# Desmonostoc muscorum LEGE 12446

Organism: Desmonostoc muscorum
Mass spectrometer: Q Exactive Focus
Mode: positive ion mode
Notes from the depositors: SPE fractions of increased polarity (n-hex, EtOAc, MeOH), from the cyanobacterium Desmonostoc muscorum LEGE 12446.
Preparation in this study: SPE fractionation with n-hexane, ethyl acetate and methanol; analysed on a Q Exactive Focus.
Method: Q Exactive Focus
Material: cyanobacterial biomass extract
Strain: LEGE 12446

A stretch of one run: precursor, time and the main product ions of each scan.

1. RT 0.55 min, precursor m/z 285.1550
116.9665 (100%); 156.9974 (63%); 80.9458 (18%); 142.9818 (11%); 197.0285 (10%); 98.9561 (8%); 117.9663 (7%); 159.0131 (7%); 115.9703 (6%); 157.9980 (6%); 156.0012 (4%); 183.0128 (4%); 199.0443 (3%)

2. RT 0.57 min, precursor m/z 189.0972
105.0038 (100%); 86.9935 (97%); 68.9831 (61%); 87.9941 (14%); 106.0044 (13%); 123.0140 (12%); 147.0501 (11%); 69.9837 (9%); 165.0608 (2%); 129.0397 (2%); 124.0147 (2%)

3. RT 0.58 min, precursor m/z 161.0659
86.9934 (100%); 105.0037 (98%); 68.9831 (66%); 87.9941 (13%); 106.0044 (13%); 72.9380 (13%); 123.0140 (12%); 56.9432 (12%); 147.0502 (9%); 69.9837 (9%); 84.9604 (6%); 57.9358 (5%); 55.9354 (4%); 59.9312 (4%)

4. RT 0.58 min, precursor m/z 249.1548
105.0038 (100%); 86.9935 (83%); 68.9831 (41%); 123.0140 (14%); 106.0044 (14%); 147.0501 (12%); 87.9940 (11%); 69.9837 (5%); 165.0606 (3%); 124.0146 (2%); 129.0398 (2%)

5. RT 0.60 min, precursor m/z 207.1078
86.9936 (100%); 68.9832 (77%); 105.0039 (72%); 87.9941 (14%); 69.9838 (11%); 106.0044 (10%); 147.0501 (7%); 123.0140 (6%); 129.0397 (2%)

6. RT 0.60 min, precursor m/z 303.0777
190.9885 (100%); 218.9835 (58%); 162.9936 (38%); 134.9989 (32%); 191.9894 (30%); 219.9846 (18%); 153.0093 (11%); 163.9945 (10%); 135.9995 (7%); 116.9885 (7%); 172.9780 (7%); 233.0353 (7%); 200.9728 (5%); 261.0307 (4%)

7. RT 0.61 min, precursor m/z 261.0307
162.9936 (100%); 134.9989 (100%); 190.9885 (70%); 153.0093 (35%); 163.9944 (28%); 135.9996 (26%); 191.9894 (22%); 116.9885 (21%); 218.9837 (11%); 154.0102 (9%); 144.9831 (8%); 205.0407 (7%); 117.9893 (6%); 177.0457 (6%)

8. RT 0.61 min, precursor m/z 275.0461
190.9885 (100%); 162.9936 (86%); 134.9988 (76%); 153.0093 (29%); 191.9894 (29%); 218.9835 (26%); 163.9944 (23%); 135.9996 (20%); 116.9885 (16%); 219.9845 (8%); 144.9830 (7%); 154.0099 (7%); 172.9778 (7%); 233.0351 (7%)

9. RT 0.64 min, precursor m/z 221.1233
86.9935 (100%); 105.0038 (85%); 68.9831 (67%); 87.9940 (14%); 106.0044 (11%); 69.9837 (9%); 123.0140 (9%); 147.0500 (8%); 129.0397 (2%)

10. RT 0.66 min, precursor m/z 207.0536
86.9934 (100%); 137.0117 (97%); 68.9831 (86%); 105.0037 (63%); 155.0221 (33%); 79.0220 (22%); 121.9884 (18%); 138.0125 (14%); 119.0014 (14%); 87.9940 (13%); 69.9837 (11%); 106.0044 (8%); 103.9781 (7%); 61.0116 (7%)

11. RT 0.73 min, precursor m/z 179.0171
137.0117 (100%); 79.0220 (60%); 86.9934 (47%); 68.9831 (44%); 121.9885 (44%); 155.0221 (43%); 105.0039 (32%); 61.0117 (21%); 138.0128 (17%); 119.0014 (16%); 151.9986 (14%); 103.9781 (12%); 123.0679 (11%); 139.9988 (11%)

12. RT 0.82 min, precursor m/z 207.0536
137.0117 (100%); 155.0222 (47%); 79.0221 (31%); 86.9934 (26%); 105.0038 (22%); 68.9831 (20%); 121.9884 (20%); 138.0127 (16%); 61.0117 (9%); 119.0015 (9%); 179.0590 (8%); 139.9987 (8%); 151.9990 (7%); 156.0232 (6%)

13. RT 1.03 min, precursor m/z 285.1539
116.9665 (100%); 156.9974 (59%); 80.9458 (16%); 142.9819 (11%); 197.0284 (10%); 81.0706 (9%); 117.9664 (8%); 145.0495 (8%); 159.0129 (7%); 98.9560 (7%); 115.9703 (7%); 84.0817 (5%); 157.9976 (4%); 99.0447 (4%)

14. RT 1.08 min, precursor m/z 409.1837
232.0390 (100%); 206.0234 (44%); 337.0944 (35%); 202.0289 (26%); 248.0710 (19%); 263.0567 (16%); 176.0126 (14%); 250.0495 (12%); 280.0598 (11%); 220.0383 (11%); 158.0026 (9%); 72.9380 (9%); 90.9484 (8%); 55.9354 (6%)

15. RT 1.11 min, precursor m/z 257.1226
130.9819 (100%); 116.9665 (54%); 79.0220 (29%); 150.9509 (17%); 72.9380 (16%); 80.9458 (13%); 61.0117 (13%); 156.9975 (11%); 90.9483 (11%); 89.9405 (9%); 131.9818 (9%); 171.0130 (9%); 131.9534 (8%); 134.9561 (8%)

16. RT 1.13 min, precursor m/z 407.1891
349.1831 (100%); 407.1877 (51%); 350.1862 (19%); 303.1401 (4%); 230.0433 (4%); 90.9483 (4%); 109.1015 (3%); 89.0603 (3%); 55.9353 (3%); 259.1146 (3%); 204.0283 (3%); 81.0704 (3%); 95.0860 (3%); 107.0860 (2%)

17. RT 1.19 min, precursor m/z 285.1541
116.9665 (100%); 156.9974 (62%); 80.9458 (16%); 142.9818 (13%); 197.0287 (11%); 117.9663 (8%); 115.9703 (7%); 159.0130 (7%); 98.9561 (7%); 157.9979 (5%); 156.0011 (4%); 137.0118 (4%); 199.0443 (3%); 183.0129 (3%)

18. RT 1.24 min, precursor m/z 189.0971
105.0037 (100%); 86.9934 (71%); 68.9831 (38%); 123.0138 (15%); 147.0500 (13%); 106.0043 (11%); 87.9941 (11%); 55.0552 (7%); 145.0886 (6%); 69.9837 (6%); 91.0549 (5%); 133.0350 (5%); 72.9381 (4%); 67.0552 (4%)

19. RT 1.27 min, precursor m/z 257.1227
130.9819 (100%); 116.9665 (50%); 79.0220 (21%); 150.9509 (15%); 72.9380 (14%); 80.9459 (13%); 156.9973 (11%); 61.0117 (10%); 90.9483 (9%); 171.0130 (8%); 131.9817 (8%); 131.9534 (8%); 89.9406 (7%); 129.9857 (7%)

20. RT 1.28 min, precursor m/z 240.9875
84.9605 (100%); 102.9708 (17%); 163.0277 (11%); 79.0220 (11%); 72.9380 (8%); 145.0172 (6%); 67.0552 (6%); 90.9484 (6%); 56.9658 (6%); 71.9528 (6%); 61.0117 (6%); 55.0553 (5%); 120.9810 (5%); 79.0550 (4%)

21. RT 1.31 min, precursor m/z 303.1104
156.9975 (100%); 176.9694 (90%); 116.9665 (79%); 62.0195 (47%); 61.0117 (44%); 90.9484 (29%); 55.9354 (24%); 142.9818 (22%); 197.0286 (22%); 72.9380 (22%); 217.0004 (19%); 84.9604 (17%); 137.0116 (16%); 71.9302 (15%)

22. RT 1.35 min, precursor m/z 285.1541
116.9665 (100%); 156.9974 (63%); 80.9458 (16%); 142.9818 (11%); 197.0287 (11%); 115.9703 (7%); 117.9663 (7%); 98.9561 (7%); 159.0130 (7%); 157.9982 (5%); 156.0012 (4%); 183.0129 (3%); 199.0448 (2%)

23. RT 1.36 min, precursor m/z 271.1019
116.9665 (100%); 144.9610 (25%); 159.0130 (13%); 90.9483 (10%); 80.9458 (9%); 61.0116 (8%); 72.9380 (8%); 117.9663 (8%); 150.9510 (7%); 115.9703 (7%); 55.9354 (5%); 79.0221 (5%); 168.9612 (4%); 81.0708 (4%)

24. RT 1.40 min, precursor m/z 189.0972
105.0038 (100%); 86.9934 (76%); 68.9831 (37%); 123.0141 (20%); 106.0045 (14%); 147.0501 (12%); 87.9941 (11%); 55.0553 (7%); 145.0885 (6%); 69.9838 (5%); 91.0549 (5%); 72.9382 (5%); 56.9658 (4%); 55.9355 (4%)

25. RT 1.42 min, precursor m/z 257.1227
130.9819 (100%); 116.9664 (52%); 79.0220 (15%); 80.9458 (14%); 150.9510 (11%); 156.9973 (10%); 72.9380 (10%); 171.0129 (9%); 131.9816 (8%); 131.9533 (7%); 173.0289 (7%); 61.0117 (7%); 129.9856 (6%); 90.9483 (6%)

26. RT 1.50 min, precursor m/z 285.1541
116.9665 (100%); 156.9975 (59%); 80.9459 (16%); 142.9818 (12%); 197.0287 (11%); 117.9664 (7%); 98.9562 (7%); 159.0131 (7%); 115.9703 (7%); 157.9985 (5%); 156.0009 (4%); 199.0447 (3%); 183.0133 (3%)

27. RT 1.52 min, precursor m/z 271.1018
116.9665 (100%); 144.9611 (25%); 159.0131 (14%); 90.9483 (8%); 80.9458 (8%); 117.9663 (7%); 72.9380 (7%); 115.9704 (6%); 61.0117 (6%); 150.9509 (5%); 55.9355 (5%); 98.9561 (4%); 187.0082 (4%); 152.9663 (3%)

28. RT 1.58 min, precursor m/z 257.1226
130.9819 (100%); 116.9665 (48%); 79.0220 (13%); 80.9458 (12%); 156.9974 (11%); 171.0130 (8%); 150.9511 (8%); 72.9380 (8%); 173.0288 (8%); 131.9534 (8%); 131.9817 (7%); 90.9483 (6%); 129.9858 (6%); 61.0117 (6%)

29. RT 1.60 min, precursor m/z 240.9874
84.9605 (100%); 102.9708 (21%); 163.0277 (16%); 79.0221 (11%); 90.9484 (10%); 72.9380 (9%); 114.9712 (8%); 145.0172 (8%); 120.9812 (8%); 61.0116 (7%); 115.9703 (7%); 81.0707 (7%); 56.9658 (7%); 67.0552 (7%)

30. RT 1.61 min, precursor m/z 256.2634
130.9819 (100%); 116.9665 (43%); 79.0220 (13%); 150.9511 (12%); 129.9857 (10%); 156.9976 (10%); 80.9458 (10%); 61.0117 (9%); 173.0288 (9%); 72.9380 (9%); 171.0131 (8%); 90.9484 (7%); 89.9405 (6%); 128.9866 (6%)

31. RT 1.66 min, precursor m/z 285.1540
116.9665 (100%); 156.9974 (61%); 80.9458 (15%); 142.9818 (12%); 197.0287 (10%); 159.0132 (8%); 117.9663 (7%); 115.9703 (7%); 98.9562 (7%); 157.9979 (6%); 183.0133 (4%); 156.0010 (3%); 199.0443 (3%)

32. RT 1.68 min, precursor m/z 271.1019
116.9665 (100%); 144.9610 (24%); 159.0130 (14%); 80.9458 (9%); 117.9663 (8%); 90.9483 (7%); 115.9703 (6%); 72.9380 (5%); 61.0117 (5%); 150.9509 (4%); 187.0078 (4%); 98.9561 (4%); 55.9354 (4%); 57.0709 (3%)

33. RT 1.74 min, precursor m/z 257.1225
130.9819 (100%); 116.9664 (51%); 80.9458 (11%); 156.9974 (10%); 171.0129 (9%); 79.0220 (8%); 173.0288 (8%); 131.9816 (7%); 131.9533 (7%); 150.9509 (6%); 129.9857 (6%); 72.9380 (5%); 90.9483 (5%); 142.9816 (5%)

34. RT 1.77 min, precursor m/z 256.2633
130.9819 (100%); 116.9665 (47%); 79.0220 (12%); 156.9975 (9%); 80.9458 (9%); 129.9857 (9%); 171.0129 (9%); 173.0288 (9%); 150.9510 (9%); 72.9380 (8%); 128.9866 (7%); 61.0116 (6%); 90.9484 (6%); 115.9703 (5%)

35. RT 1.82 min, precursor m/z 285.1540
116.9665 (100%); 156.9974 (61%); 80.9459 (15%); 197.0287 (11%); 142.9818 (11%); 98.9561 (8%); 117.9663 (7%); 115.9703 (6%); 159.0133 (6%); 157.9982 (6%); 199.0448 (4%); 156.0011 (4%); 183.0131 (3%)

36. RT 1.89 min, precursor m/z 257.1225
130.9819 (100%); 116.9665 (49%); 80.9458 (12%); 156.9973 (10%); 171.0129 (8%); 173.0289 (8%); 131.9817 (7%); 131.9533 (7%); 129.9857 (7%); 79.0220 (6%); 142.9817 (5%); 150.9511 (5%); 72.9380 (5%); 98.9563 (5%)

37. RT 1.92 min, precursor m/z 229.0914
130.9819 (100%); 116.9665 (92%); 105.0038 (23%); 173.0288 (18%); 159.0143 (14%); 144.9973 (14%); 80.9458 (12%); 123.0141 (8%); 131.9534 (8%); 131.9816 (8%); 86.9934 (7%); 115.9703 (7%); 67.0552 (7%); 117.9662 (7%)

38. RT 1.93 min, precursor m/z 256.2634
130.9819 (100%); 116.9665 (47%); 79.0221 (10%); 129.9857 (10%); 80.9458 (10%); 156.9976 (10%); 171.0129 (9%); 173.0288 (9%); 150.9511 (8%); 72.9380 (6%); 128.9867 (6%); 61.0117 (6%); 90.9484 (5%); 142.9817 (5%)

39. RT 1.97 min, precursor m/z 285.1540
116.9665 (100%); 156.9974 (60%); 80.9458 (15%); 142.9818 (13%); 197.0287 (10%); 159.0129 (9%); 115.9703 (7%); 117.9662 (7%); 98.9562 (7%); 157.9981 (6%); 156.0014 (4%); 199.0441 (4%); 183.0128 (2%)

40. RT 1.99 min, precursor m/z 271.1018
116.9665 (100%); 144.9610 (23%); 159.0130 (13%); 80.9458 (9%); 117.9663 (7%); 115.9702 (6%); 90.9483 (5%); 72.9380 (4%); 98.9561 (4%); 187.0078 (4%); 150.9511 (4%); 61.0116 (4%); 55.9355 (3%); 57.0709 (2%)

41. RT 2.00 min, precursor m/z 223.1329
84.9605 (100%); 55.9354 (33%); 90.9483 (23%); 72.9380 (20%); 102.9707 (18%); 163.0276 (14%); 71.9528 (12%); 56.9658 (11%); 105.9352 (10%); 123.9455 (8%); 107.0013 (7%); 145.0170 (7%); 120.9810 (6%); 71.9302 (5%)

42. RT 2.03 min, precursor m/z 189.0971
105.0037 (100%); 86.9934 (69%); 68.9831 (36%); 123.0141 (19%); 106.0044 (15%); 147.0498 (12%); 87.9942 (9%); 55.0553 (6%); 72.9380 (5%); 145.0888 (5%); 84.9602 (5%); 91.0550 (5%); 69.9837 (4%); 165.0610 (4%)

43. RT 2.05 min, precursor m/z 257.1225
130.9819 (100%); 116.9664 (48%); 80.9458 (13%); 156.9973 (10%); 171.0129 (9%); 173.0287 (8%); 131.9815 (7%); 131.9533 (6%); 129.9856 (6%); 79.0220 (6%); 98.9560 (5%); 142.9817 (5%); 150.9512 (5%); 115.9702 (4%)

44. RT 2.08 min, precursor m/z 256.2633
130.9819 (100%); 116.9665 (44%); 80.9458 (10%); 129.9856 (10%); 171.0129 (9%); 156.9975 (9%); 173.0288 (9%); 79.0220 (7%); 150.9508 (7%); 72.9380 (6%); 142.9818 (5%); 128.9865 (5%); 61.0116 (5%); 90.9484 (4%)

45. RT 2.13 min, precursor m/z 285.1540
116.9665 (100%); 156.9974 (64%); 80.9458 (16%); 142.9818 (13%); 197.0286 (10%); 159.0131 (8%); 117.9664 (7%); 98.9561 (7%); 115.9703 (6%); 157.9978 (6%); 156.0012 (4%); 183.0130 (4%); 199.0444 (3%)

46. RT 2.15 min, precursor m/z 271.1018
116.9665 (100%); 144.9610 (24%); 159.0131 (13%); 80.9458 (9%); 115.9703 (8%); 117.9663 (8%); 90.9483 (4%); 98.9561 (4%); 187.0079 (4%); 72.9381 (3%); 55.9354 (3%); 150.9508 (3%); 61.0116 (3%); 57.0709 (2%)

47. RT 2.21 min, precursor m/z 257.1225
130.9819 (100%); 116.9665 (48%); 80.9458 (12%); 156.9973 (10%); 171.0129 (9%); 131.9816 (8%); 173.0287 (7%); 129.9857 (7%); 131.9533 (6%); 142.9818 (5%); 98.9561 (5%); 79.0221 (4%); 159.0128 (4%); 115.9704 (4%)

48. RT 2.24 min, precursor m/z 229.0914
130.9819 (100%); 116.9665 (91%); 173.0287 (17%); 105.0037 (14%); 159.0137 (14%); 144.9975 (13%); 80.9458 (13%); 131.9816 (8%); 131.9534 (8%); 129.9857 (7%); 117.9663 (6%); 115.9704 (6%); 67.0552 (5%); 72.9380 (5%)

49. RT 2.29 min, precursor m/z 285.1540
116.9665 (100%); 156.9974 (64%); 80.9458 (14%); 142.9817 (11%); 197.0286 (11%); 159.0131 (8%); 98.9561 (8%); 115.9704 (7%); 117.9663 (7%); 157.9979 (5%); 156.0012 (4%); 199.0447 (4%); 183.0130 (3%)

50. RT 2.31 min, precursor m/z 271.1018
116.9665 (100%); 144.9610 (23%); 159.0130 (13%); 80.9459 (8%); 117.9663 (8%); 115.9703 (6%); 187.0079 (4%); 98.9561 (4%); 90.9484 (3%); 72.9380 (3%); 55.9355 (3%); 150.9510 (3%); 61.0117 (3%); 57.0709 (2%)

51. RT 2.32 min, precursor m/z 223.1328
84.9605 (100%); 55.9355 (45%); 90.9484 (29%); 72.9380 (27%); 102.9707 (20%); 163.0276 (15%); 105.9352 (13%); 123.9455 (12%); 71.9528 (11%); 56.9658 (10%); 107.0013 (8%); 108.9587 (8%); 120.9810 (7%); 145.0172 (7%)

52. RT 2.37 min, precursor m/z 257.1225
130.9819 (100%); 116.9665 (48%); 80.9458 (12%); 156.9974 (10%); 171.0130 (9%); 173.0288 (7%); 131.9815 (7%); 131.9533 (6%); 129.9857 (6%); 98.9561 (5%); 142.9817 (5%); 79.0220 (4%); 159.0128 (3%); 72.9379 (3%)

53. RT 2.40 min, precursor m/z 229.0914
130.9819 (100%); 116.9665 (91%); 173.0287 (18%); 144.9973 (15%); 159.0135 (14%); 80.9458 (14%); 105.0037 (11%); 131.9533 (8%); 129.9857 (8%); 131.9816 (8%); 115.9702 (7%); 117.9663 (6%); 67.0552 (5%); 98.9561 (4%)

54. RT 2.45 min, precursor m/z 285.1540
116.9665 (100%); 156.9974 (58%); 80.9459 (14%); 197.0286 (11%); 142.9818 (11%); 159.0131 (9%); 117.9664 (7%); 115.9703 (7%); 98.9561 (6%); 157.9985 (5%); 156.0010 (4%); 183.0134 (3%); 199.0448 (3%)

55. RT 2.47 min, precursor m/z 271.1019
116.9665 (100%); 144.9610 (24%); 159.0131 (12%); 80.9459 (10%); 117.9663 (8%); 115.9703 (7%); 187.0079 (4%); 98.9560 (4%); 90.9483 (3%); 72.9381 (3%); 55.9355 (3%); 150.9508 (2%); 81.0707 (2%); 61.0117 (2%)

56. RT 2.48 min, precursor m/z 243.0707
116.9665 (100%); 130.9819 (29%); 159.0130 (25%); 156.9975 (9%); 173.0287 (8%); 80.9458 (8%); 117.9664 (7%); 115.9703 (7%); 84.9604 (5%); 201.0601 (4%); 90.9484 (4%); 144.9610 (4%); 81.0707 (4%); 55.9354 (3%)

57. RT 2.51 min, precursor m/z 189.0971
105.0037 (100%); 86.9934 (57%); 68.9831 (26%); 123.0140 (20%); 147.0501 (14%); 106.0044 (13%); 84.9603 (8%); 87.9940 (7%); 55.0553 (7%); 72.9381 (6%); 145.0886 (5%); 91.0549 (5%); 97.0083 (5%); 55.9354 (4%)

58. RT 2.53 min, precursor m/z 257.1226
130.9819 (100%); 116.9665 (48%); 80.9458 (12%); 156.9974 (10%); 171.0129 (9%); 173.0288 (8%); 131.9816 (8%); 131.9535 (6%); 129.9857 (6%); 142.9820 (5%); 98.9562 (5%); 159.0128 (4%); 79.0220 (3%); 115.9703 (3%)

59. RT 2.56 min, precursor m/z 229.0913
130.9819 (100%); 116.9665 (86%); 173.0287 (16%); 144.9974 (14%); 80.9458 (13%); 159.0137 (11%); 105.0037 (10%); 131.9533 (7%); 131.9816 (7%); 115.9704 (7%); 129.9856 (7%); 117.9663 (6%); 98.9561 (5%); 67.0552 (4%)

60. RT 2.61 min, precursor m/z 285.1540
116.9665 (100%); 156.9974 (59%); 142.9816 (12%); 80.9458 (12%); 197.0286 (10%); 159.0131 (9%); 115.9702 (7%); 117.9663 (6%); 98.9561 (6%); 157.9978 (6%); 156.0012 (5%); 199.0447 (3%); 183.0131 (3%)
